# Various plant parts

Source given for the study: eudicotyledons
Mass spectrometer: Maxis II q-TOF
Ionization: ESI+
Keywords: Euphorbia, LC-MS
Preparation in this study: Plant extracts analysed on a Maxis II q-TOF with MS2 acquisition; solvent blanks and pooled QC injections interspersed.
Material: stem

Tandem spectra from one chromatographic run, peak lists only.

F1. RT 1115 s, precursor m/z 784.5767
ms2 <- data.frame(mz_array = c(207.1008, 235.0961, 261.0750, 279.0862, 280.0907, 297.0970, 298.0997, 336.1445, 337.1485, 353.1593, 354.1619, 392.2065, 409.2224, 410.2233, 465.2849, 466.2874, 483.2938, 595.4214, 596.4221, 651.4800, 707.5433, 708.5456),
  intensity_array = c(7, 7, 5, 44, 6, 93, 14, 10, 5, 100, 21, 4, 18, 7, 17, 5, 11, 34, 13, 4, 10, 4))

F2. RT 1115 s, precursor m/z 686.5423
ms2 <- data.frame(mz_array = c(169.0488, 195.0653, 197.0813, 221.0435, 223.0591, 239.0541, 241.0707, 242.0738, 259.0811, 295.1173, 297.1328, 298.1357, 313.1273, 315.1428, 316.1447, 425.2528, 426.2560, 427.2686, 428.2718, 537.3775, 538.3819, 539.3932),
  intensity_array = c(12, 6, 9, 17, 8, 21, 100, 12, 7, 12, 48, 7, 15, 62, 10, 17, 7, 37, 9, 15, 6, 9))

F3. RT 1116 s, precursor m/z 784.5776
ms2 <- data.frame(mz_array = c(207.1010, 235.0956, 261.0741, 279.0862, 280.0893, 297.0972, 298.0997, 335.1447, 336.1446, 337.1473, 353.1600, 354.1620, 409.2212, 410.2224, 465.2846, 466.2847, 483.2964, 595.4203, 596.4249, 651.4805, 707.5455, 708.5499),
  intensity_array = c(6, 5, 5, 42, 5, 82, 13, 3, 10, 4, 100, 20, 15, 5, 16, 5, 11, 32, 12, 3, 9, 4))

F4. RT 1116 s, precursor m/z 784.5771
ms2 <- data.frame(mz_array = c(207.1013, 235.0960, 261.0766, 279.0862, 280.0904, 297.0970, 298.0990, 335.1483, 336.1436, 337.1467, 353.1598, 354.1627, 392.2070, 409.2220, 410.2213, 465.2849, 466.2854, 483.2954, 595.4214, 596.4252, 707.5444, 708.5501),
  intensity_array = c(6, 5, 6, 43, 7, 79, 12, 4, 10, 4, 100, 20, 4, 14, 6, 18, 5, 10, 35, 12, 10, 4))

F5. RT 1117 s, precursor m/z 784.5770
ms2 <- data.frame(mz_array = c(207.1019, 233.0796, 235.0959, 261.0750, 279.0862, 280.0893, 297.0970, 298.0995, 336.1445, 337.1467, 353.1595, 354.1623, 409.2216, 410.2233, 465.2851, 466.2877, 483.2956, 595.4207, 596.4234, 651.4798, 707.5464, 708.5486),
  intensity_array = c(6, 4, 5, 6, 51, 7, 85, 14, 9, 4, 100, 21, 18, 6, 23, 6, 11, 36, 13, 4, 9, 4))

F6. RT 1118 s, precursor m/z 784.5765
ms2 <- data.frame(mz_array = c(207.1019, 233.0791, 235.0959, 261.0749, 279.0862, 280.0884, 297.0964, 298.0996, 336.1435, 337.1451, 353.1591, 354.1623, 409.2215, 410.2222, 465.2833, 466.2858, 483.2960, 595.4218, 596.4226, 651.4822, 707.5476, 708.5493),
  intensity_array = c(5, 4, 6, 7, 56, 8, 92, 14, 10, 5, 100, 22, 22, 8, 24, 8, 13, 43, 15, 6, 12, 6))

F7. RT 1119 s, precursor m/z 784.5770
ms2 <- data.frame(mz_array = c(207.1014, 233.0810, 261.0761, 279.0859, 280.0894, 297.0964, 298.1000, 336.1432, 337.1469, 353.1591, 354.1610, 409.2209, 410.2208, 465.2844, 466.2858, 483.2951, 521.3438, 595.4200, 596.4243, 651.4835, 707.5459, 708.5523),
  intensity_array = c(5, 5, 7, 55, 8, 94, 12, 12, 5, 100, 22, 27, 8, 29, 8, 12, 5, 46, 17, 8, 15, 7))

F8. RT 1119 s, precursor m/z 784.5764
ms2 <- data.frame(mz_array = c(233.0807, 261.0741, 279.0854, 280.0877, 297.0957, 298.0993, 336.1432, 337.1459, 353.1586, 354.1612, 409.2201, 410.2205, 465.2831, 466.2862, 483.2932, 521.3475, 595.4189, 596.4213, 597.4252, 651.4816, 707.5454, 708.5463),
  intensity_array = c(5, 6, 55, 8, 90, 14, 12, 5, 100, 22, 26, 8, 27, 8, 13, 5, 50, 17, 4, 8, 15, 7))

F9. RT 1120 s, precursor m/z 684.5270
ms2 <- data.frame(mz_array = c(149.0602, 177.0560, 205.1929, 221.0430, 239.0550, 240.0568, 241.0705, 257.0652, 259.0792, 295.1164, 313.1266, 315.1447, 351.1791, 369.1889, 407.2421, 409.3814, 410.3874, 425.2513, 481.3157, 537.3807, 538.3791, 593.4416),
  intensity_array = c(10, 6, 7, 9, 100, 12, 31, 9, 7, 29, 17, 8, 6, 7, 6, 20, 7, 18, 11, 15, 6, 6))

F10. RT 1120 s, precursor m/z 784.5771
ms2 <- data.frame(mz_array = c(207.0999, 261.0752, 279.0861, 280.0891, 297.0963, 298.1000, 336.1438, 337.1453, 353.1595, 354.1619, 392.2072, 409.2213, 410.2235, 465.2835, 466.2852, 483.2964, 521.3446, 595.4217, 596.4247, 651.4854, 707.5419, 708.5471),
  intensity_array = c(4, 7, 59, 9, 91, 14, 12, 6, 100, 21, 4, 22, 8, 23, 7, 10, 5, 38, 15, 6, 11, 6))

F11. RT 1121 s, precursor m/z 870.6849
ms2 <- data.frame(mz_array = c(279.1746, 280.2635, 295.1692, 383.2222, 663.4636, 690.6404, 691.6398, 708.6520, 709.6547, 710.6600),
  intensity_array = c(7, 4, 10, 12, 8, 9, 4, 100, 48, 10))

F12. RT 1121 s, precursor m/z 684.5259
ms2 <- data.frame(mz_array = c(113.1328, 149.0602, 177.0529, 191.1790, 195.0643, 205.1969, 221.0430, 239.0550, 240.0594, 241.0716, 257.0670, 295.1164, 296.1236, 313.1288, 351.1792, 369.1900, 409.3844, 410.3884, 425.2537, 481.3165, 537.3786, 593.4458),
  intensity_array = c(4, 9, 7, 4, 5, 4, 5, 100, 12, 11, 7, 21, 3, 10, 6, 5, 12, 7, 13, 7, 8, 4))

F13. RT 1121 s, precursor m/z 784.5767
ms2 <- data.frame(mz_array = c(233.0810, 251.0907, 261.0767, 279.0862, 280.0901, 297.0973, 298.1002, 336.1452, 353.1599, 354.1616, 392.2076, 409.2204, 410.2213, 465.2848, 466.2889, 483.2962, 521.3489, 595.4212, 596.4257, 651.4854, 707.5479, 708.5463),
  intensity_array = c(6, 5, 6, 57, 8, 100, 15, 11, 95, 19, 5, 29, 10, 28, 7, 10, 5, 39, 14, 6, 15, 8))

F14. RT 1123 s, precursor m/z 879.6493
ms2 <- data.frame(mz_array = c(325.0884, 374.1587, 375.1620, 381.1499, 392.1690, 393.1714, 448.2306, 449.2342, 504.2925, 505.2953, 511.2890, 560.3566, 578.3663, 579.3660, 616.4179, 623.4106, 690.4932, 691.4941, 735.5273, 802.6179, 803.6245, 879.6617),
  intensity_array = c(12, 65, 10, 15, 78, 16, 100, 25, 27, 10, 5, 16, 19, 8, 6, 6, 48, 19, 7, 14, 10, 22))

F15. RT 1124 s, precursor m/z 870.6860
ms2 <- data.frame(mz_array = c(280.2618, 690.6381, 691.6416, 708.6489, 709.6520, 710.6548, 870.6985),
  intensity_array = c(4, 12, 5, 100, 42, 8, 5))

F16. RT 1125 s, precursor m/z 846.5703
ms2 <- data.frame(mz_array = c(97.0658, 237.1259, 267.1729, 277.1578, 278.1619, 279.1725, 280.1758, 295.1682, 296.1714, 313.1783, 314.1815, 337.1776, 355.1885, 356.1922, 391.2234, 409.2351, 410.2419, 559.4131, 560.4155, 637.4448, 638.4514, 733.4990),
  intensity_array = c(5, 6, 12, 42, 8, 66, 14, 81, 16, 80, 16, 14, 100, 21, 4, 18, 5, 12, 5, 14, 6, 5))

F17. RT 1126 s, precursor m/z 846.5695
ms2 <- data.frame(mz_array = c(97.0645, 237.1268, 267.1750, 277.1572, 278.1583, 279.1729, 280.1762, 295.1683, 296.1710, 313.1781, 314.1810, 337.1776, 355.1893, 356.1916, 391.2287, 409.2351, 410.2370, 559.4127, 560.4156, 637.4449, 638.4440, 733.5016),
  intensity_array = c(7, 5, 10, 41, 7, 65, 13, 83, 17, 77, 16, 16, 100, 23, 5, 16, 4, 13, 5, 14, 6, 5))

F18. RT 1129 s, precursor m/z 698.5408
ms2 <- data.frame(mz_array = c(163.0750, 181.0495, 181.0832, 191.0698, 207.0650, 209.0802, 235.0605, 253.0706, 254.0730, 271.0809, 309.1330, 310.1349, 327.1433, 328.1465, 407.3679, 425.3757, 439.2685, 440.2718, 551.3941, 552.3972),
  intensity_array = c(6, 21, 3, 4, 4, 11, 6, 100, 14, 5, 51, 9, 62, 12, 3, 5, 30, 8, 9, 3))

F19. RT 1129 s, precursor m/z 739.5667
ms2 <- data.frame(mz_array = c(109.1041, 121.0986, 137.1317, 161.1343, 163.1463, 177.1615, 191.1812, 203.1798, 205.1939, 217.1970, 257.2243, 259.2359, 271.2460, 285.2143, 407.3687, 409.3855, 410.3858, 411.3885, 423.3929, 425.3793, 426.3811, 494.5609),
  intensity_array = c(29, 8, 17, 8, 8, 20, 39, 22, 10, 12, 21, 8, 8, 9, 12, 100, 36, 13, 16, 42, 11, 8))

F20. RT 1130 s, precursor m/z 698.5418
ms2 <- data.frame(mz_array = c(163.0754, 181.0495, 181.0844, 191.0706, 207.0641, 209.0803, 235.0603, 253.0707, 254.0734, 271.0806, 309.1333, 310.1355, 327.1434, 328.1469, 439.2690, 440.2720, 551.3955, 552.3975),
  intensity_array = c(6, 22, 3, 3, 5, 14, 7, 100, 14, 6, 54, 11, 66, 13, 34, 10, 10, 3))

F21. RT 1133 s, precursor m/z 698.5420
ms2 <- data.frame(mz_array = c(163.0750, 181.0490, 207.0645, 209.0802, 235.0590, 253.0710, 254.0735, 271.0803, 309.1323, 310.1353, 327.1435, 328.1459, 383.2050, 439.2687, 440.2712, 495.3309, 551.3941),
  intensity_array = c(5, 15, 5, 9, 6, 100, 12, 12, 28, 5, 39, 7, 6, 20, 6, 4, 6))

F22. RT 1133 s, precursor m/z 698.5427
ms2 <- data.frame(mz_array = c(163.0746, 181.0491, 207.0649, 209.0801, 235.0594, 253.0708, 254.0732, 271.0802, 309.1322, 310.1348, 327.1433, 328.1464, 383.2052, 439.2684, 440.2707, 495.3319, 551.3934),
  intensity_array = c(5, 15, 5, 9, 7, 100, 12, 12, 30, 6, 44, 8, 7, 24, 6, 5, 7))

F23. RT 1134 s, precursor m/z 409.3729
ms2 <- data.frame(mz_array = c(95.0862, 109.1001, 121.1005, 123.1163, 135.1141, 137.1315, 149.1307, 161.1320, 163.1476, 177.1627, 189.1609, 191.1774, 192.1783, 203.1779, 205.1917, 217.1947, 218.1942, 219.2101, 231.2071, 259.2427, 299.2731, 407.3631),
  intensity_array = c(32, 39, 13, 20, 27, 19, 50, 12, 30, 10, 16, 100, 15, 37, 36, 40, 10, 23, 18, 9, 9, 18))

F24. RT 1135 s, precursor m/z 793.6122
ms2 <- data.frame(mz_array = c(113.0705, 181.0484, 258.1461, 302.1373, 304.1498, 330.1289, 348.1415, 349.1448, 366.1509, 404.2039, 405.2075, 409.3775, 422.2158, 423.2161, 460.2662, 478.2762, 534.3381, 535.3397, 590.3967, 646.4666, 647.4691, 776.5984),
  intensity_array = c(4, 26, 10, 5, 6, 4, 100, 19, 11, 44, 12, 4, 34, 7, 5, 7, 27, 8, 5, 8, 5, 3))

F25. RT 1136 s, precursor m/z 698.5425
ms2 <- data.frame(mz_array = c(163.0743, 181.0486, 181.0831, 207.0634, 209.0793, 235.0584, 253.0699, 254.0726, 271.0792, 309.1310, 310.1344, 327.1422, 328.1448, 383.2031, 439.2668, 440.2691, 495.3276, 551.3920),
  intensity_array = c(6, 18, 3, 5, 11, 7, 100, 13, 12, 32, 6, 42, 8, 6, 21, 6, 4, 6))

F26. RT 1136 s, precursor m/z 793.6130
ms2 <- data.frame(mz_array = c(181.0475, 258.1459, 302.1346, 304.1508, 330.1330, 348.1417, 349.1435, 366.1498, 404.2038, 405.2032, 409.3802, 422.2150, 423.2178, 460.2668, 478.2769, 534.3372, 535.3397, 590.4025, 646.4631, 647.4636, 776.5915),
  intensity_array = c(22, 8, 4, 5, 4, 100, 21, 11, 42, 12, 5, 36, 7, 5, 8, 34, 11, 7, 9, 4, 4))

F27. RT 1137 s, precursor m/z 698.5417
ms2 <- data.frame(mz_array = c(163.0745, 181.0484, 207.0633, 209.0794, 235.0583, 253.0696, 254.0721, 271.0795, 309.1311, 310.1342, 327.1415, 328.1440, 383.2030, 439.2664, 440.2689, 495.3279, 551.3913),
  intensity_array = c(6, 17, 5, 11, 6, 100, 12, 15, 25, 5, 32, 6, 7, 18, 5, 5, 5))

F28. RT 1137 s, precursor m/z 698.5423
ms2 <- data.frame(mz_array = c(163.0737, 181.0483, 207.0629, 209.0794, 235.0586, 253.0697, 254.0719, 271.0794, 309.1312, 310.1339, 327.1417, 328.1441, 383.2033, 439.2660, 440.2695, 495.3285, 551.3905),
  intensity_array = c(5, 16, 4, 9, 6, 100, 13, 19, 19, 3, 28, 5, 10, 17, 4, 7, 5))

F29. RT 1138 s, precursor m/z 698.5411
ms2 <- data.frame(mz_array = c(163.0739, 181.0485, 207.0636, 209.0792, 235.0584, 253.0696, 254.0721, 271.0793, 309.1309, 310.1347, 327.1416, 328.1447, 383.2033, 439.2664, 440.2695, 495.3289, 551.3906),
  intensity_array = c(5, 16, 4, 9, 5, 100, 12, 21, 17, 3, 28, 5, 13, 19, 5, 9, 5))

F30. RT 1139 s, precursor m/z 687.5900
ms2 <- data.frame(mz_array = c(95.0849, 109.1001, 121.1000, 123.1156, 135.1167, 137.1322, 147.1141, 149.1305, 161.1316, 163.1460, 177.1610, 189.1616, 191.1776, 192.1827, 203.1778, 205.1939, 217.1920, 219.2089, 231.2076, 407.3636, 409.3791, 410.3810),
  intensity_array = c(10, 17, 11, 8, 14, 8, 8, 21, 9, 15, 8, 30, 100, 17, 20, 21, 29, 20, 9, 28, 67, 22))
